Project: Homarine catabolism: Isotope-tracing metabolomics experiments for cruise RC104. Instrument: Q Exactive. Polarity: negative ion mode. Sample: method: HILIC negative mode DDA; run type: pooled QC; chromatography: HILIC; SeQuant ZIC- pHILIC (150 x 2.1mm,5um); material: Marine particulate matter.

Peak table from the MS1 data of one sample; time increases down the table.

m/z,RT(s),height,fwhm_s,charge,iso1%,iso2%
62.984,4,7.5e4,6,-,-,-
161.913,4,3.2e4,11,-,-,-
96.934,6,2.2e4,25,-,-,-
94.964,9,5.8e4,15,-,-,-
169.928,12,4.2e4,36,-,-,-
188.897,12,2.4e4,9,-,-,-
212.032,12,1.3e4,12,-,-,-
273.917,14,2.1e4,35,-,-,-
161.082,14,1.6e4,16,-,-,-
61.025,15,2.0e4,68,-,-,-
121.028,17,2.7e4,20,-,-,-
61.992,17,1.3e4,15,-,-,-
194.905,18,1.3e4,14,-,-,-
190.894,19,1.8e4,26,-,-,-
117.091,19,1.3e4,26,-,-,-
211.911,20,3.7e4,15,-,-,-
139.974,22,2.8e4,68,-,-,-
61.003,22,1.7e4,10,-,-,-
212.236,23,3.2e4,16,-,-,-
69.008,23,1.4e4,20,-,-,-
211.066,24,1.5e4,10,-,-,-
160.953,24,1.2e4,30,-,-,-
61.036,25,3.9e4,32,-,-,-
143.914,25,1.9e4,29,-,-,-
474.285,29,1.4e4,24,-,-,-
178.933,31,1.4e4,27,-,-,-
117.019,31,1.3e4,22,-,-,-
131.035,33,9.4e4,6,-,-,-
171.067,33,8.3e4,5,-,-,-
157.051,33,7.0e4,8,-,-,-
90.008,33,4.2e4,6,-,-,-
175.062,33,4.2e4,21,-,-,-
144.056,33,4.0e4,5,-,-,-
149.046,33,3.1e4,31,-,-,-
187.062,33,2.4e4,6,-,-,-
133.040,33,2.4e4,17,-,-,-
127.050,33,2.3e4,18,-,-,-
164.082,33,2.3e4,9,-,-,-
200.093,33,2.2e4,16,-,-,-
225.088,33,2.2e4,28,-,-,-
92.032,33,2.0e4,9,-,-,-
216.088,33,1.9e4,9,-,-,-
135.055,33,1.7e4,27,-,-,-
236.124,33,1.6e4,43,-,-,-
133.059,33,1.5e4,17,-,-,-
76.003,33,1.2e4,9,-,-,-
61.026,36,1.3e4,26,-,-,-
68.013,39,6.6e4,17,-,-,-
211.279,39,4.6e4,10,-,-,-
212.124,39,2.3e4,24,-,-,-
104.024,39,1.5e4,17,-,-,-
241.217,39,1.5e4,22,-,-,-
118.040,40,9.0e4,5,-,-,-
171.067,40,8.7e4,8,-,-,-
61.001,40,8.4e4,9,-,-,-
157.051,40,8.1e4,8,-,-,-
110.035,40,8.0e4,7,-,-,-
147.066,40,7.9e4,5,-,-,-
159.066,40,7.6e4,9,-,-,-
122.035,40,6.8e4,5,-,-,-
162.066,40,6.4e4,7,-,-,-
108.055,40,6.4e4,5,-,-,-
95.024,40,6.1e4,7,-,-,-
138.066,40,5.5e4,16,-,-,-
186.077,40,5.4e4,8,-,-,-
66.008,40,5.4e4,26,-,-,-
144.055,40,4.5e4,8,-,-,-
134.071,40,4.3e4,13,-,-,-
90.008,40,3.9e4,11,-,-,-
173.082,40,3.7e4,11,-,-,-
121.039,40,3.7e4,14,-,-,-
189.077,40,3.4e4,11,-,-,-
146.035,40,2.7e4,17,-,-,-
161.082,40,2.3e4,18,-,-,-
100.002,40,1.2e4,20,-,-,-
160.014,41,1.3e4,13,-,-,-
114.935,43,1.5e4,45,-,-,-
250.036,43,1.4e4,31,-,-,-
61.005,43,1.3e4,39,-,-,-
61.017,44,8.5e4,16,-,-,-
313.909,44,1.7e4,60,-,-,-
133.051,45,8.1e4,5,-,-,-
122.035,45,7.8e4,5,-,-,-
148.050,45,7.7e4,5,-,-,-
163.061,45,6.6e4,5,-,-,-
147.066,45,4.9e4,5,-,-,-
119.024,45,2.5e4,12,-,-,-
139.050,45,1.8e4,19,-,-,-
114.900,45,1.8e4,14,-,-,-
61.991,45,1.7e4,13,-,-,-
212.017,49,3.5e4,27,-,-,-
310.877,49,3.3e4,57,-,-,-
211.279,50,4.6e4,10,-,-,-
212.133,50,2.0e4,5,-,-,-
61.005,50,1.2e4,16,-,-,-
141.000,52,8.4e4,34,-,-,-
133.051,53,5.3e4,11,-,-,-
138.940,53,2.1e4,23,-,-,-
110.043,53,1.4e4,17,-,-,-
188.092,55,1.5e4,72,-,-,-
144.974,56,8.7e4,252,-,-,-
180.957,59,2.5e4,62,-,-,-
246.929,59,1.9e4,84,-,-,-
212.026,59,1.8e4,58,-,-,-
416.841,59,1.6e4,44,-,-,-
61.115,60,8.0e4,8,-,-,-
61.036,60,3.2e4,18,-,-,-
350.869,60,2.0e4,44,-,-,-
61.017,62,7.9e4,9,-,-,-
194.905,62,1.9e4,31,-,-,-
272.018,62,1.8e4,25,-,-,-
212.238,62,1.4e4,14,-,-,-
141.000,63,6.8e4,18,-,-,-
61.003,63,1.6e4,8,-,-,-
61.006,63,1.4e4,25,-,-,-
294.903,64,6.8e4,63,-,-,-
114.900,64,1.3e4,5,-,-,-
400.867,66,3.5e4,38,-,-,-
312.011,66,1.7e4,31,-,-,-
211.066,66,1.2e4,10,-,-,-
337.330,66,1.2e4,22,-,-,-
61.001,67,8.3e4,6,-,-,-
166.956,67,7.9e4,130,-,-,-
334.896,67,3.5e4,69,-,-,-
244.905,67,3.4e4,85,-,-,-
212.133,67,2.7e4,10,-,-,-
212.123,67,1.6e4,30,-,-,-
61.036,68,3.9e4,23,-,-,-
110.035,69,3.7e4,9,-,-,-
76.987,69,2.4e4,9,-,-,-
177.077,69,2.0e4,35,-,-,-
61.017,71,7.2e4,8,-,-,-
111.055,71,4.6e4,27,-,-,-
158.955,71,1.3e4,12,-,-,-
204.912,72,4.9e4,93,-,-,-
236.124,72,1.7e4,22,-,-,-
147.019,72,1.2e4,15,-,-,-
211.279,73,3.9e4,13,-,-,-
134.071,75,2.1e4,27,-,-,-
440.860,75,1.4e4,27,-,-,-
107.036,76,3.4e4,8,-,-,-
61.026,76,1.2e4,8,-,-,-
124.000,77,2.3e4,29,-,-,-
362.969,77,2.0e4,13,-,-,-
268.924,77,1.4e4,60,-,-,-
401.027,77,1.4e4,15,-,-,-
141.000,78,6.7e4,12,-,-,-
429.072,78,2.0e4,16,-,-,-
145.051,79,7.5e4,18,-,-,-
92.024,79,7.4e4,15,-,-,-
61.017,79,7.0e4,8,-,-,-
107.043,79,5.8e4,17,-,-,-
365.060,79,5.6e4,16,-,-,-
122.035,79,3.3e4,28,-,-,-
163.061,79,3.0e4,8,-,-,-
98.035,79,1.4e4,25,-,-,-
318.979,79,1.3e4,16,-,-,-
415.057,79,1.3e4,12,-,-,-
123.019,79,1.2e4,49,-,-,-
118.040,81,5.2e4,17,-,-,-
133.051,81,4.7e4,17,-,-,-
157.051,81,3.5e4,16,-,-,-
147.066,81,3.3e4,26,-,-,-
146.071,81,3.0e4,8,-,-,-
135.066,81,1.5e4,35,-,-,-
156.056,81,1.5e4,29,-,-,-
119.060,81,1.5e4,20,-,-,-
149.046,81,1.5e4,22,-,-,-
90.008,81,1.4e4,22,-,-,-
162.077,81,1.4e4,27,-,-,-
315.063,82,5.8e4,13,-,-,-
387.169,82,3.4e4,19,-,-,-
445.211,82,1.7e4,16,-,-,-
211.066,82,1.5e4,28,-,-,-
417.022,82,1.3e4,13,-,-,-
355.187,82,1.2e4,17,-,-,-
317.212,84,6.1e4,15,1,19,-
287.032,84,4.4e4,10,-,-,-
287.165,84,2.0e4,19,-,-,-
331.058,84,1.8e4,17,-,-,-
236.096,85,3.1e4,12,-,-,-
292.200,85,1.7e4,17,-,-,-
379.076,85,1.7e4,17,-,-,-
101.034,85,1.4e4,32,-,-,-
247.170,86,8.5e4,15,1,20,-
61.036,86,3.5e4,21,-,-,-
121.028,86,2.9e4,23,-,-,-
61.014,86,1.6e4,21,-,-,-
329.127,88,3.6e4,12,-,-,-
197.154,88,2.8e4,12,-,-,-
294.179,88,2.0e4,45,-,-,-
116.024,88,1.7e4,27,-,-,-
265.157,88,1.5e4,12,-,-,-
203.013,88,1.5e4,18,-,-,-
171.009,88,1.2e4,10,-,-,-
293.212,88,1.2e4,11,-,-,-
291.196,89,8.7e4,16,-,-,-
141.000,89,6.8e4,17,-,-,-
267.196,89,4.8e4,20,-,-,-
269.212,89,4.2e4,16,-,-,-
118.991,89,2.9e4,7,-,-,-
185.154,89,2.7e4,20,-,-,-
303.160,89,2.2e4,21,-,-,-
305.175,91,8.0e4,20,1,22,-
331.191,91,5.4e4,23,-,-,-
162.981,91,5.3e4,10,-,-,-
265.181,91,5.2e4,14,-,-,-
206.078,91,4.7e4,9,2,32,-
347.186,91,3.7e4,29,-,-,-
261.149,91,3.7e4,23,-,-,-
375.217,91,2.0e4,23,-,-,-
283.191,92,4.1e4,19,-,-,-
281.175,92,3.9e4,21,-,-,-
212.017,92,3.7e4,38,-,-,-
401.087,92,2.3e4,21,-,-,-
345.170,92,2.1e4,19,-,-,-
139.016,92,1.8e4,16,-,-,-
247.133,92,1.6e4,20,-,-,-
65.013,93,6.5e4,4,-,-,-
145.051,93,6.0e4,9,-,-,-
450.206,93,4.7e4,16,-,-,-
68.013,93,4.3e4,10,-,-,-
138.066,93,3.7e4,10,-,-,-
249.149,93,2.3e4,17,-,-,-
288.997,93,2.2e4,23,-,-,-
309.207,93,2.2e4,24,-,-,-
207.066,93,2.0e4,13,-,-,-
225.112,93,2.0e4,34,-,-,-
235.133,93,1.8e4,16,-,-,-
212.025,93,1.7e4,66,-,-,-
349.202,94,7.6e4,25,-,-,-
359.222,94,2.0e4,20,-,-,-
207.029,94,1.8e4,31,-,-,-
474.285,94,1.5e4,16,-,-,-
391.212,94,1.5e4,22,-,-,-
329.175,94,1.5e4,29,-,-,-
215.128,94,1.4e4,8,-,-,-
212.874,95,5.2e4,28,-,-,-
211.279,95,4.8e4,13,-,-,-
173.005,95,4.5e4,14,-,-,-
334.210,95,3.2e4,24,-,-,-
377.233,95,2.9e4,9,-,-,-
249.032,95,2.6e4,16,-,-,-
363.181,95,2.2e4,33,-,-,-
361.165,95,1.8e4,27,-,-,-
405.176,95,1.8e4,12,-,-,-
257.154,95,1.5e4,19,-,-,-
279.160,97,7.4e4,26,1,22,-
165.091,97,7.3e4,9,-,-,-
307.191,97,7.0e4,22,1,28,-
165.040,97,6.2e4,24,-,-,-
321.170,97,3.1e4,16,-,-,-
221.081,97,2.9e4,17,-,-,-
209.094,97,1.8e4,8,-,-,-
265.144,97,1.4e4,19,-,-,-
319.155,97,1.4e4,22,-,-,-
177.091,98,3.8e4,26,-,-,-
153.091,98,2.5e4,7,-,-,-
271.085,98,2.5e4,19,-,-,-
61.025,98,2.2e4,21,-,-,-
212.124,98,1.9e4,32,-,-,-
61.017,100,7.5e4,7,-,-,-
173.117,100,5.4e4,14,-,-,-
277.144,100,3.8e4,22,-,-,-
313.144,100,1.9e4,15,-,-,-
199.043,100,1.8e4,25,-,-,-
221.118,100,1.8e4,17,-,-,-
155.107,100,1.8e4,31,-,-,-
173.022,101,4.2e4,12,-,-,-
153.091,101,4.1e4,21,-,-,-
212.131,101,4.0e4,42,-,-,-
207.102,101,3.8e4,15,-,-,-
199.097,101,3.3e4,28,-,-,-
459.186,101,2.1e4,16,-,-,-
379.176,101,2.0e4,17,-,-,-
253.144,101,1.9e4,28,-,-,-
279.123,101,1.4e4,24,-,-,-
160.953,101,1.3e4,35,-,-,-
272.018,101,1.2e4,37,-,-,-
195.029,101,1.2e4,21,-,-,-
179.034,102,5.0e4,11,-,-,-
61.036,102,4.3e4,23,-,-,-
74.023,102,2.0e4,12,-,-,-
222.091,104,4.5e4,16,-,-,-
295.155,104,3.0e4,34,-,-,-
375.165,104,1.8e4,27,-,-,-
337.330,104,1.6e4,48,-,-,-
250.036,104,1.3e4,10,-,-,-
61.020,104,1.2e4,6,-,-,-
223.133,105,5.5e4,10,-,-,-
163.075,105,3.0e4,9,-,-,-
350.205,105,2.1e4,25,-,-,-
193.086,105,1.9e4,12,-,-,-
158.955,105,1.7e4,24,-,-,-
151.075,105,1.6e4,54,-,-,-
65.013,106,5.3e4,9,-,-,-
147.084,106,3.3e4,27,-,-,-
193.070,106,2.8e4,12,-,-,-
185.117,106,2.7e4,36,-,-,-
182.930,106,1.4e4,46,-,-,-
251.128,106,1.3e4,15,-,-,-
61.115,107,8.9e4,8,-,-,-
159.006,107,4.6e4,10,-,-,-
211.278,107,4.3e4,6,-,-,-
153.022,107,2.8e4,19,-,-,-
505.192,107,2.4e4,16,-,-,-
179.070,107,2.2e4,38,-,-,-
187.022,107,2.1e4,7,-,-,-
165.018,107,1.8e4,32,-,-,-
236.124,107,1.7e4,13,-,-,-
125.096,107,1.4e4,25,-,-,-
61.017,109,9.8e4,5,-,-,-
141.000,109,7.5e4,16,-,-,-
141.091,109,2.8e4,13,-,-,-
139.075,109,2.5e4,27,-,-,-
371.134,109,1.6e4,14,-,-,-
337.165,109,1.5e4,30,-,-,-
170.118,109,1.4e4,8,-,-,-
365.196,110,4.7e4,33,-,-,-
225.007,110,2.0e4,38,-,-,-
157.010,110,1.8e4,14,-,-,-
197.081,111,6.6e4,27,-,-,-
159.084,111,2.9e4,23,-,-,-
225.076,111,2.8e4,18,-,-,-
277.155,111,2.6e4,15,-,-,-
267.124,111,1.7e4,19,-,-,-
192.062,111,1.7e4,12,-,-,-
237.113,111,1.6e4,25,-,-,-
243.171,113,4.4e4,16,-,-,-
228.091,113,3.0e4,19,-,-,-
213.160,113,2.8e4,19,-,-,-
209.118,113,2.7e4,13,-,-,-
235.097,113,1.4e4,13,-,-,-
281.103,113,1.2e4,19,-,-,-
213.963,114,6.2e4,27,-,-,-
137.060,114,3.3e4,17,-,-,-
253.108,114,1.9e4,28,-,-,-
293.139,114,1.8e4,12,-,-,-
201.149,114,1.7e4,12,-,-,-
327.229,114,1.4e4,15,-,-,-
195.066,114,1.2e4,19,-,-,-
186.026,114,1.2e4,24,-,-,-
183.011,116,9.2e4,20,1,9,-
61.115,116,9.1e4,6,-,-,-
325.201,116,6.4e4,15,1,27,-
145.086,116,3.6e4,25,-,-,-
112.984,116,3.5e4,27,-,-,-
127.896,116,1.5e4,23,-,-,-
193.013,116,1.3e4,27,-,-,-
61.017,117,9.3e4,7,-,-,-
199.133,117,2.8e4,13,-,-,-
117.091,117,2.0e4,12,-,-,-
61.036,117,1.9e4,20,-,-,-
146.071,117,1.8e4,21,-,-,-
169.122,117,1.6e4,37,-,-,-
212.027,117,1.4e4,9,-,-,-
227.092,119,8.0e4,19,1,12,-
208.015,119,7.9e4,19,-,-,-
323.186,119,5.5e4,16,1,27,-
211.911,119,3.1e4,8,-,-,-
124.000,119,2.2e4,51,-,-,-
281.139,119,1.6e4,25,-,-,-
126.904,119,1.3e4,17,-,-,-
83.049,120,4.4e4,12,-,-,-
212.236,120,2.8e4,26,-,-,-
273.098,120,2.4e4,33,-,-,-
167.070,120,2.3e4,13,-,-,-
261.127,120,2.1e4,20,-,-,-
263.140,120,1.9e4,24,-,-,-
171.066,120,1.3e4,12,-,-,-
95.984,120,1.3e4,35,-,-,-
61.018,121,5.7e4,11,-,-,-
86.023,121,5.6e4,61,-,-,-
224.984,121,4.4e4,28,-,-,-
65.997,121,4.1e4,6,-,-,-
105.935,121,4.0e4,61,-,-,-
329.124,121,3.8e4,15,-,-,-
96.008,121,2.4e4,34,-,-,-
108.019,121,2.4e4,5,-,-,-
162.066,121,1.5e4,6,-,-,-
243.087,121,1.4e4,14,-,-,-
213.112,121,1.3e4,19,-,-,-
141.000,122,6.8e4,42,-,-,-
197.118,122,5.2e4,12,-,-,-
125.059,122,4.2e4,14,-,-,-
255.087,122,3.3e4,13,-,-,-
219.102,122,1.3e4,11,-,-,-
199.006,123,6.3e4,21,-,-,-
129.054,123,5.4e4,23,-,-,-
209.007,123,3.4e4,19,-,-,-
125.898,123,2.5e4,31,-,-,-
217.041,123,1.8e4,9,-,-,-
627.407,123,1.7e4,29,-,-,-
125.023,123,1.6e4,19,-,-,-
61.025,123,1.6e4,34,-,-,-
61.115,125,8.1e4,16,-,-,-
179.037,125,5.2e4,19,-,-,-
212.017,125,3.9e4,23,-,-,-
137.023,125,3.4e4,16,-,-,-
209.083,125,2.8e4,14,2,41,-
